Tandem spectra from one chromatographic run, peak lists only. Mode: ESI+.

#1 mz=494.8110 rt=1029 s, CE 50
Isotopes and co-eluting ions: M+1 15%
62.9299 86% | 78.9889 100% | 96.0843 98% | 102.9579 81%

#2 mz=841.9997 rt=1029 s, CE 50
400.1598 30% | 425.2165 28% | 441.1938 25% | 466.2797 21% | 467.1898 31% | 476.2630 20% | 538.2241 32% | 553.3082 44% | 554.2988 29% | 623.3271 20% | 637.3386 23% | 654.3542 100% | 655.3621 40% | 656.3630 22% | 693.3817 25% | 708.3670 22% | 719.3918 20% | 726.3799 19% | 727.3762 21% | 737.4056 18% | 739.4050 19% | 749.4455 22% | 767.4445 71% | 768.4463 53% | 772.4324 26% | 772.9315 31% | 812.4233 23% | 820.4863 31%

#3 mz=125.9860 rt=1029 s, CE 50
50.7685 33% | 84.9598 55% | 101.5880 40% | 108.0449 100%

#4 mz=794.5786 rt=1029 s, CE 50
86.0964 54% | 110.0714 100% | 233.0304 48% | 571.6527 51% | 648.5708 57%

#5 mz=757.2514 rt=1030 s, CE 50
476.2566 42% | 538.2302 50% | 553.3095 69% | 637.3379 40% | 654.3597 100% | 755.7030 67%

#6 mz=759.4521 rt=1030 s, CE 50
455.7840 66% | 654.3687 100%

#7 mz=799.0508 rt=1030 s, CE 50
406.0700 49% | 439.2123 54% | 553.3124 81% | 654.3503 100% | 713.6602 60% | 764.0040 72% | 772.4225 59%

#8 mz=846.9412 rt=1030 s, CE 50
767.4446 100%

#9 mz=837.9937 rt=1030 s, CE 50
110.0712 100% | 120.0806 32% | 129.1019 39% | 306.0846 33% | 307.8760 33%

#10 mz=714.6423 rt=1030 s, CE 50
84.0442 79% | 84.0806 100% | 86.0965 67% | 129.1026 44% | 135.0251 31% | 298.0174 39% | 380.2011 38%

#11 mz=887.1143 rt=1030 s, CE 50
428.1760 100%

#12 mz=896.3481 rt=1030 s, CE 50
671.8433 48% | 767.4368 100% | 836.6317 60% | 861.3088 66%

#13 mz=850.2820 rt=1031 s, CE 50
767.4523 100%

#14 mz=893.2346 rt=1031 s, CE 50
608.4305 31% | 637.3414 35% | 654.3589 100% | 767.4379 82% | 810.4471 42% | 813.4124 38%

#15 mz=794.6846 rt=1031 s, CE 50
110.0713 100% | 248.2300 72% | 312.1549 62% | 332.7180 62% | 355.3209 61% | 447.9686 72%

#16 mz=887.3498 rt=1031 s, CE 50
827.9776 95% | 871.3735 100%

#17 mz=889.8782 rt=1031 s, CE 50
401.4541 32% | 466.2750 34% | 467.1876 35% | 553.3116 50% | 654.3632 90% | 749.4391 85% | 767.4472 100% | 772.4377 44% | 795.4056 43% | 851.1400 42% | 866.5007 43%

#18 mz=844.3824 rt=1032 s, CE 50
610.4355 47% | 654.3641 100% | 767.4441 70% | 831.1339 84%

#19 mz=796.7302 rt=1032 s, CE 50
400.1623 36% | 405.2240 28% | 417.2098 20% | 445.2101 21% | 467.1885 58% | 524.2409 36% | 538.2261 23% | 546.2620 22% | 553.3151 42% | 554.3092 21% | 573.3032 20% | 593.3461 19% | 602.3348 20% | 637.3246 31% | 654.3596 100% | 655.3599 29% | 656.3642 23% | 684.3876 19% | 693.3855 26% | 694.3948 25% | 720.4084 21% | 728.8913 26% | 749.4429 33% | 750.4357 23% | 767.4374 100% | 768.4555 31% | 772.4177 33% | 772.9230 29%

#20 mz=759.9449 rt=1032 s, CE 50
713.7136 60% | 756.2529 100%

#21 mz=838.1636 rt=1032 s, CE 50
110.0715 100% | 120.0806 47% | 129.1026 56% | 280.2859 34% | 340.9322 35%

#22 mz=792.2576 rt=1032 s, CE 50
116.8561 97% | 148.8076 86% | 288.9949 98% | 301.0289 100%

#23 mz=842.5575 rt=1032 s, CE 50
497.2176 42% | 654.3610 66% | 656.3750 47% | 707.6119 43% | 767.4453 100%

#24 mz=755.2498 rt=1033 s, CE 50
79.7094 65% | 84.0814 62% | 94.3156 60% | 94.3441 60% | 168.4177 56% | 206.1758 61% | 228.4290 100% | 438.7584 61%

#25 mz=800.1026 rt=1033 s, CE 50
763.7675 100% | 798.0528 58%

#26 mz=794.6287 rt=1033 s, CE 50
110.0714 79% | 256.2204 79% | 522.6938 83% | 558.8264 100% | 597.5298 98%

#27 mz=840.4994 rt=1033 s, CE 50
417.2163 34% | 425.2144 28% | 466.2762 31% | 467.1845 43% | 524.2419 43% | 538.2294 36% | 553.3146 56% | 554.2922 33% | 586.3523 31% | 616.8542 32% | 654.3572 90% | 767.4498 100% | 772.4280 50% | 820.4770 42% | 831.4644 30%

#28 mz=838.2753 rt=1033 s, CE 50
110.0716 100% | 112.4167 32% | 129.1018 44% | 132.8909 31%

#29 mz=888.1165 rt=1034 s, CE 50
110.0712 100% | 120.0812 23% | 129.1031 26% | 386.9160 20% | 597.9678 25% | 832.5806 22%

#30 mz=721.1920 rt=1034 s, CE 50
404.3935 72% | 451.1511 79% | 455.8059 90% | 467.0066 79% | 467.1855 81% | 476.7831 80% | 501.0643 73% | 535.5919 73% | 537.9033 75% | 553.3060 69% | 644.6807 92% | 654.3610 82% | 691.4250 100%

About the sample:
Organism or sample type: Homo sapiens (uninfected)
Acquired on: Thermo Orbitrap Exploris 240
Health: uninfected
Dose: 41 µM
Time: 8 h
Material: red blood cells
Sample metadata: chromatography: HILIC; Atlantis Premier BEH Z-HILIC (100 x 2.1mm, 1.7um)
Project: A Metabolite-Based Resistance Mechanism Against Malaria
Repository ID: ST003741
